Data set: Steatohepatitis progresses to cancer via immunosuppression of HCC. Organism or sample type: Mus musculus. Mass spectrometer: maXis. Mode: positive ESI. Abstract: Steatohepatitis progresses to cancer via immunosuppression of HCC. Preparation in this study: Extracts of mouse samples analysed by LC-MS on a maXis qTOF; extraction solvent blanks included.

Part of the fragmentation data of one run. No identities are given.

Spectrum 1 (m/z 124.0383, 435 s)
m/z (Th)  I(rel)
124.038  999
122.095  64

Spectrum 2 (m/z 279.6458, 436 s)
m/z (Th)  I(rel)
184.070  999
104.107  663
180.959  403
118.918  298
162.946  298
189.171  291
192.959  276
240.099  261
98.974  246
209.086  246
215.927  246
228.978  239
246.989  231
158.029  224
112.984  216
210.968  216
119.925  201
178.977  186

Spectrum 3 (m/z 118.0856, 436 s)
m/z (Th)  I(rel)
118.085  999
76.932  90

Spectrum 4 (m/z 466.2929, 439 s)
m/z (Th)  I(rel)
184.070  999
466.298  913
325.272  847
104.106  814
445.193  284
381.229  218
448.273  199
166.059  189
86.096  152
326.274  149
447.320  146
105.107  142
335.182  139
391.221  139
346.230  132
424.782  126
463.367  112
351.191  103

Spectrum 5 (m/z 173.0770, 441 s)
m/z (Th)  I(rel)
173.077  999
131.927  198
150.021  150
125.961  126
155.967  114
87.046  87
163.124  87
95.085  81
151.966  78
127.976  72
96.936  63
130.064  63
144.078  60
148.973  57
149.961  54
150.970  45
132.888  42

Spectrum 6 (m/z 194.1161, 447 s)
m/z (Th)  I(rel)
194.114  999
135.042  494
182.061  137
133.085  130
134.930  97
181.096  94
152.060  87
152.109  87
107.051  79
143.964  61
165.072  54

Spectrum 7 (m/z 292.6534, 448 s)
m/z (Th)  I(rel)
240.106  999
118.921  921
184.073  779
211.959  558
104.106  519
219.054  519
180.934  506
210.981  493
191.183  480
271.092  454
126.982  428
272.126  389
180.960  376
244.943  376
140.004  363
221.095  363
263.108  363
171.904  337

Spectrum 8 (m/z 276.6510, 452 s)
m/z (Th)  I(rel)
256.002  999
208.933  728
167.044  654
239.000  518
184.075  493
163.993  481
266.123  432
171.143  419
237.992  395
275.137  395
112.990  382
175.070  370
226.943  321
136.934  296
269.915  296
177.022  284
198.935  284
231.993  284

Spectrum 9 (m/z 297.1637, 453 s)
m/z (Th)  I(rel)
256.004  999
277.154  895
239.238  842
294.146  743
237.992  726
95.085  633
104.106  581
274.009  552
123.119  500
136.934  436
275.141  378
240.107  366
258.015  349
184.070  325
240.239  320
293.148  320
259.996  296
275.883  290

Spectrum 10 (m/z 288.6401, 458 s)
m/z (Th)  I(rel)
240.097  999
237.992  196
241.103  175
256.006  162
280.137  155
124.998  125
196.927  123
181.028  121
137.141  105
185.007  102
172.823  93
126.985  91
83.086  84
224.002  84
224.042  75
153.000  73
163.011  73
191.003  73

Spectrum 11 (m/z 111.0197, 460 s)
m/z (Th)  I(rel)
87.006  999
88.007  666
97.010  610
99.014  574
96.009  548
78.001  446
106.014  190
100.014  169
89.005  149
78.998  138
90.946  92

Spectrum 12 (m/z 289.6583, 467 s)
m/z (Th)  I(rel)
240.094  999
256.003  753
184.073  743
214.939  371
149.012  330
265.248  314
196.926  298
254.952  272
170.913  261
166.101  251
181.029  246
257.995  246
223.960  241
256.978  230
199.007  214
109.103  209
143.960  209
256.118  209

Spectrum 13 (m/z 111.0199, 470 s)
m/z (Th)  I(rel)
87.005  999
97.009  701
88.005  505
99.013  461
96.010  378
100.007  167
79.000  134
109.020  131
92.012  124
101.009  109
88.025  98
105.013  91

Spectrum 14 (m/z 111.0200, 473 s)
m/z (Th)  I(rel)
87.005  999
99.013  934
78.000  568
96.013  411
97.009  379
88.003  340
91.008  313
98.013  261
106.010  222
90.007  215
100.013  196

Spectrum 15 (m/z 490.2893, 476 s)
m/z (Th)  I(rel)
490.294  999
488.307  881
447.245  757
445.268  711
448.269  188
307.261  165
487.295  149
308.266  119
327.290  111
429.246  107
444.256  105
446.274  102
261.214  81
352.141  81
121.100  79
427.259  72
155.012  70
443.267  70

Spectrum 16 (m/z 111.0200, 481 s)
m/z (Th)  I(rel)
99.012  999
96.010  876
88.005  505
97.006  414
78.999  295
106.013  279
87.002  242
83.998  199
78.000  177
108.010  177
90.949  161
109.017  129

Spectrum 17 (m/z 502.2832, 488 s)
m/z (Th)  I(rel)
451.271  999
479.270  765
433.260  676
397.240  465
415.252  424
453.282  166
461.260  157
452.276  138
480.269  138
499.356  134
125.031  129
418.167  121
416.250  120
434.261  105
499.297  105
119.083  93
399.240  88
420.162  86

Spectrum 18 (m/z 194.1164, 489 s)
m/z (Th)  I(rel)
194.115  999
135.047  359
177.107  113
97.098  100
131.002  83
170.955  70
116.962  66
95.084  46

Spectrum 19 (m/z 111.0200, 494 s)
m/z (Th)  I(rel)
87.005  999
88.004  853
97.009  536
78.002  428
96.009  378
78.999  212
99.012  185
79.020  127
100.014  127
88.024  120
83.994  112
89.010  104
98.013  104
111.021  85
103.950  77
109.017  69

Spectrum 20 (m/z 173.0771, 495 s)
m/z (Th)  I(rel)
173.079  999
149.939  121
131.927  116
130.062  111
167.945  84
132.947  76
144.092  76
150.945  72
130.100  57
130.994  57
103.048  54
109.097  54
113.961  49
137.963  49
140.948  44
133.101  27

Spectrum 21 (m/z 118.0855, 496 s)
m/z (Th)  I(rel)
118.087  999
94.940  68

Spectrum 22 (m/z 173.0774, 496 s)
m/z (Th)  I(rel)
173.078  999
121.007  79
151.940  74
127.043  47
167.970  47
158.050  45
150.013  40
131.948  32

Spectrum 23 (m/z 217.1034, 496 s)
m/z (Th)  I(rel)
217.103  999
133.931  190
135.927  144
139.110  101
112.028  98
156.884  92
149.014  83
207.106  80
193.967  70
194.966  70
97.990  67
176.981  67
191.996  67
98.977  61
187.105  55
175.981  52
137.919  49
106.084  46

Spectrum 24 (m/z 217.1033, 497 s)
m/z (Th)  I(rel)
217.102  999
151.937  210
186.109  152
159.009  148
176.945  127
215.064  111
158.093  107
201.100  99
153.929  95
184.131  95
212.950  86
135.922  82
140.001  82
210.918  66
150.959  62

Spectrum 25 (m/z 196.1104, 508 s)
m/z (Th)  I(rel)
196.108  999
149.016  409
131.001  331
167.021  220
117.055  190
151.093  164
133.108  146
81.070  134
112.969  134
157.052  125
112.994  103
132.004  99
173.130  99
175.148  99
79.049  90
127.975  90
136.119  86
139.074  86

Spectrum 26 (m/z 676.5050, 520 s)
m/z (Th)  I(rel)
351.249  999
352.253  148
348.242  122
512.374  78
348.743  52
512.875  47
230.134  35

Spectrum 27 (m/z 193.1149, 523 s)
m/z (Th)  I(rel)
193.111  999
176.071  611
116.957  500
137.015  500
123.115  481
134.056  462
165.099  444
97.099  426
135.038  426
86.976  407
168.984  389
176.049  389
93.067  333
166.972  333
177.073  333
149.016  314

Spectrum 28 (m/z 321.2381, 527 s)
m/z (Th)  I(rel)
321.241  999
302.883  127
165.090  120
125.099  109
300.224  102
151.150  91
277.091  88
151.051  84
136.934  81
306.179  81
166.134  77
132.992  74
183.919  74
88.037  67
120.082  63
319.107  46
319.207  46

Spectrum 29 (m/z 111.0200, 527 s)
m/z (Th)  I(rel)
87.005  999
77.998  404
88.006  313
96.010  250
82.022  191
89.000  181
99.016  149
100.012  149
97.010  128
106.017  122

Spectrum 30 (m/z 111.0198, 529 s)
m/z (Th)  I(rel)
88.004  999
97.008  724
79.000  695
87.002  688
99.012  384
98.006  253
96.010  239
77.999  210
109.022  188
89.000  181
97.075  109

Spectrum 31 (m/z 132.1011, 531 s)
m/z (Th)  I(rel)
132.103  999
88.006  430
111.021  404
112.017  351
120.024  345
86.092  298
93.003  175
79.996  170
79.000  128
113.905  122
110.920  117
113.959  117
87.098  112
116.969  90

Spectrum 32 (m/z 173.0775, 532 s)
m/z (Th)  I(rel)
173.075  999
130.060  172
153.959  97
156.136  91
149.940  72
139.053  66
130.930  54
133.009  45

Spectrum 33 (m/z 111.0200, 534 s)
m/z (Th)  I(rel)
97.009  999
88.005  575
87.004  435
96.008  390
100.011  315
106.016  270
101.013  165
89.002  145
98.007  90
99.909  80
108.958  80
98.894  65

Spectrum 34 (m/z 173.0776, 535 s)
m/z (Th)  I(rel)
173.078  999
149.944  180
154.965  120
132.001  116
170.974  105
157.074  97
132.973  90

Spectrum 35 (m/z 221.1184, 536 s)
m/z (Th)  I(rel)
221.119  999
131.002  273
184.099  169
149.012  111
175.092  99
112.989  75
133.111  72
119.085  67
86.976  63
166.085  62
167.024  60
197.042  57
193.112  48
95.087  47
115.056  45
136.044  45
140.987  42
160.118  40

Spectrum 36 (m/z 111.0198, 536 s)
m/z (Th)  I(rel)
87.005  999
99.013  482
88.005  392
97.998  280
96.009  208
105.012  202
97.011  190
78.999  137
100.086  137

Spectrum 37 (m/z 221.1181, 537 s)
m/z (Th)  I(rel)
221.119  999
131.002  155
149.012  139
181.089  125
184.099  103
167.024  92
193.107  78
199.083  55
90.976  49
133.100  49
203.121  49
211.062  48
163.067  46
181.927  45
188.097  43
135.094  40
145.037  40
141.071  39

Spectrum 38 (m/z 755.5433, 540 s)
m/z (Th)  I(rel)
401.265  999
402.268  260
377.265  250
184.072  140
378.266  58
398.256  27
386.255  24
403.271  22

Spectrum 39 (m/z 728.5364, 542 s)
m/z (Th)  I(rel)
377.265  999
374.257  300
378.268  171
374.759  146
551.396  139
551.898  102
337.203  51
243.142  45
319.193  34
375.261  32
131.001  28
552.401  26
263.234  21

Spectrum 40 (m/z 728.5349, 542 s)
m/z (Th)  I(rel)
377.265  999
374.257  261
378.268  172
374.758  123
551.397  107
551.898  86
243.142  42
337.204  37
319.193  30
375.260  30
552.399  28
131.000  24

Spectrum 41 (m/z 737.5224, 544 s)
m/z (Th)  I(rel)
383.243  999
184.071  493
384.239  491
383.745  464
379.271  362
378.268  357
382.245  311
335.165  198
377.264  182
263.235  170
384.743  155
734.572  144
382.746  135
380.275  120
735.576  112
337.269  92
411.199  88
245.226  79

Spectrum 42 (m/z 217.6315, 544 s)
m/z (Th)  I(rel)
197.118  999
206.123  653
131.001  599
149.009  225
81.071  148
207.110  115
123.115  106
167.020  89
183.116  84
216.097  75
143.841  61
197.210  59
215.125  59
157.021  54
169.080  54
95.084  52
165.171  52
194.988  50

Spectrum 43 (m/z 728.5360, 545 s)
m/z (Th)  I(rel)
377.265  999
378.268  183
374.258  110
374.757  73
184.069  65
551.397  39
726.542  30
551.895  28
375.261  21

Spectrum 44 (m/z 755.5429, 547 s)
m/z (Th)  I(rel)
401.266  999
402.270  270
184.072  268
377.264  258
378.271  55
403.272  35
398.257  23
575.398  23
752.564  23

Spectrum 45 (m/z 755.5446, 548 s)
m/z (Th)  I(rel)
401.265  999
184.073  389
377.265  345
402.267  224
378.269  117
752.561  63
403.273  54
611.540  53
379.273  28
577.403  26
339.216  24
576.925  23
612.548  23
377.207  22
753.570  22

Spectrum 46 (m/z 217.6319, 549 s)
m/z (Th)  I(rel)
206.123  999
197.119  854
149.011  418
131.003  240
109.101  151
167.021  146
153.087  58
198.058  55
123.115  49
86.976  44
197.156  40
83.085  39
150.016  39
215.131  35
132.998  32
81.069  31
175.151  31
190.168  31

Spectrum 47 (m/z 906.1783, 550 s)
m/z (Th)  I(rel)
374.257  999
551.398  734
374.759  500
551.900  486
337.204  225
552.401  212
375.260  130
319.192  118
197.119  75
552.897  52
243.142  48
131.001  44
263.234  44
206.124  41
338.210  39
375.758  28
393.228  27
376.254  26

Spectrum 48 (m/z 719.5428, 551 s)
m/z (Th)  I(rel)
377.266  999
378.268  262
365.268  124
374.258  95
368.258  73
545.398  65
184.072  59
545.898  50
363.252  46
368.759  43
546.411  31
337.200  28
374.759  27
379.277  24
366.267  22
243.144  20

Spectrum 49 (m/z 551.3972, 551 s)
m/z (Th)  I(rel)
374.258  999
374.764  417
377.241  310
184.070  287
377.743  270
399.267  200
378.247  192
337.202  190
399.771  171
142.026  116
151.107  116
375.254  114
197.117  111
372.251  105
319.192  101
378.743  99
371.752  93
167.107  91

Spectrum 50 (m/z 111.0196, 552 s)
m/z (Th)  I(rel)
88.004  999
99.012  688
97.012  430
100.008  430
98.007  417
105.019  251
106.016  251
78.999  199
84.995  185
95.991  185
109.022  185

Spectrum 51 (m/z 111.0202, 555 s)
m/z (Th)  I(rel)
87.005  999
88.004  686
96.009  319
79.020  213
109.022  201
97.011  171
111.022  171
78.000  154
78.999  154
99.009  148
97.030  142
100.015  124
106.014  118

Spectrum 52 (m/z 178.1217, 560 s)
m/z (Th)  I(rel)
178.120  999
119.046  239
160.968  89
136.952  86

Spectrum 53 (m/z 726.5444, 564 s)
m/z (Th)  I(rel)
347.254  999
184.073  784
726.543  681
337.276  480
724.539  271
390.281  261
403.280  261
361.267  241
585.527  241
666.484  205
305.286  172
364.226  172
339.288  159
589.528  159
292.295  155
95.089  149
563.421  149
586.511  132

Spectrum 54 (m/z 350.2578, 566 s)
m/z (Th)  I(rel)
350.257  999
313.272  414
112.028  277
223.049  162
331.285  131
313.207  130
231.143  126
331.215  123
239.233  93
240.238  87
332.291  87
314.274  59
95.084  47
85.103  46
131.003  46
295.193  44
109.100  38
97.102  35

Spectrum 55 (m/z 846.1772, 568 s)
m/z (Th)  I(rel)
350.257  999
515.396  974
515.899  538
350.759  378
516.400  215
231.143  160
223.048  129
112.028  123
351.262  112
516.904  69
387.243  62
808.002  41
313.205  39
331.215  37
352.256  37
517.391  33
295.196  31
512.386  25

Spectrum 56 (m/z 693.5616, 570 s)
m/z (Th)  I(rel)
693.565  999
691.526  77
353.263  38
690.554  24
363.246  18
690.514  17
275.162  15
365.269  15
563.436  14
564.917  14
145.137  12
354.265  12
691.365  12
355.261  11
439.286  10
347.268  10
460.342  10
597.451  10

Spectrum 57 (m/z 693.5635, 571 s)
m/z (Th)  I(rel)
693.566  999
353.265  42
691.482  31
691.531  20
184.073  19
551.498  16
437.218  13
690.557  13
353.233  12
691.331  12
691.398  11
363.239  11
365.261  10
690.506  10
135.117  10
689.565  10
690.454  10
422.237  10

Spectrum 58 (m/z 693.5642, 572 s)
m/z (Th)  I(rel)
693.565  999
691.468  45
184.072  39
353.271  38
690.493  27
307.262  23
371.252  20
576.478  20
333.295  19
347.258  19
422.298  18
354.273  16
313.268  16
690.554  15
186.085  14
321.207  14
369.246  14
691.544  14

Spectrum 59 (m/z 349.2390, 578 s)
m/z (Th)  I(rel)
331.211  999
313.272  734
95.085  632
239.237  632
331.280  382
105.002  375
132.090  375
294.694  343
328.716  343
347.265  312
79.056  281
173.084  273
121.098  265
281.166  265
295.215  265
308.117  258
243.211  234
287.188  234

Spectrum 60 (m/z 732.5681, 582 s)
m/z (Th)  I(rel)
379.281  999
376.272  179
380.284  161
554.421  129
376.775  97
357.299  86
554.924  74
265.251  54
184.073  43
244.151  43
339.287  36
339.219  26
555.425  25
377.276  23

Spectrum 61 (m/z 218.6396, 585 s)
m/z (Th)  I(rel)
207.131  999
217.104  794
130.999  252
149.011  232
216.139  137
167.022  124
109.103  84
198.130  80
98.974  71
167.107  55
207.105  49
207.990  44
207.873  42
161.099  40
95.085  29

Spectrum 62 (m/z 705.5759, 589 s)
m/z (Th)  I(rel)
184.072  999
349.270  425
703.576  151
379.278  114
350.276  88
185.075  69
125.000  28
347.250  25

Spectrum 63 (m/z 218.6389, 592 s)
m/z (Th)  I(rel)
217.104  999
131.001  453
149.012  359
207.131  319
132.003  136
112.994  123
198.132  117
135.107  84
136.085  79
195.916  73
178.135  70
83.088  64
151.044  62
149.089  59
95.084  55
98.106  53
167.028  51
98.975  40

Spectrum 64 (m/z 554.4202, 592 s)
m/z (Th)  I(rel)
376.271  999
376.774  297
554.421  223
244.149  200
321.211  150
339.219  141
377.281  100
357.231  81
322.210  64
340.223  53
339.290  43
223.052  38
371.110  31
377.778  30
150.129  26
413.266  25
478.319  24
551.387  24

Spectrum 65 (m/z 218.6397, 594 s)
m/z (Th)  I(rel)
217.103  999
167.019  120
160.012  90
137.924  79
90.978  67
216.134  65
207.139  63
135.907  53
134.001  49
159.089  41
207.114  41
216.942  41
189.995  37
162.090  35
147.119  33
81.070  31
135.926  31

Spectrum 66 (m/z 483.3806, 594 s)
m/z (Th)  I(rel)
483.383  999
481.366  93
187.036  33
453.380  25
207.014  22
341.191  22
365.156  22
475.767  21
215.021  21
256.957  21
401.982  20
262.141  19
233.125  19
261.048  19
335.059  19
465.366  18
141.125  17
288.976  17

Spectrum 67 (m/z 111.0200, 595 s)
m/z (Th)  I(rel)
97.010  999
96.012  194
90.944  131
106.016  107
78.997  48

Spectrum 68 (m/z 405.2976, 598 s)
m/z (Th)  I(rel)
171.135  999
405.298  384
172.139  241
203.143  146
262.255  107
391.252  89
367.190  81
209.115  78
277.158  78
262.119  76
98.104  71
169.121  71
353.221  71
98.984  68
154.942  65
354.766  65
171.091  63
207.068  63

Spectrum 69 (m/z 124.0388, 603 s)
m/z (Th)  I(rel)
124.037  999
91.028  82
109.942  56
122.153  52
115.965  48
118.006  30

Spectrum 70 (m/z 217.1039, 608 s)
m/z (Th)  I(rel)
217.105  999
172.075  88
194.956  68
125.108  59
176.973  50
187.126  50
174.953  24

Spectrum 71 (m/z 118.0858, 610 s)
m/z (Th)  I(rel)
118.084  999
94.013  96

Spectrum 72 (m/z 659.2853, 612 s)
m/z (Th)  I(rel)
659.284  999
657.552  124
639.308  105
582.244  59
337.020  44
657.498  41
299.257  39
328.223  39
338.027  39
583.253  38
141.167  37
656.551  34
657.430  34
217.116  33
394.089  33
525.169  33
408.276  32
174.052  30

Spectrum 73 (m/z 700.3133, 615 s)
m/z (Th)  I(rel)
659.288  999
184.072  425
660.287  363
661.301  92
337.267  26
677.307  26
638.301  20

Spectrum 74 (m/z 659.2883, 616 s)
m/z (Th)  I(rel)
659.284  999
657.545  184
657.479  133
301.213  126
582.252  99
639.318  93
174.056  78
393.078  44
656.518  39
413.865  37
478.328  37
326.273  35
254.972  34
177.112  32
656.454  30
403.304  29
401.234  28
343.272  28
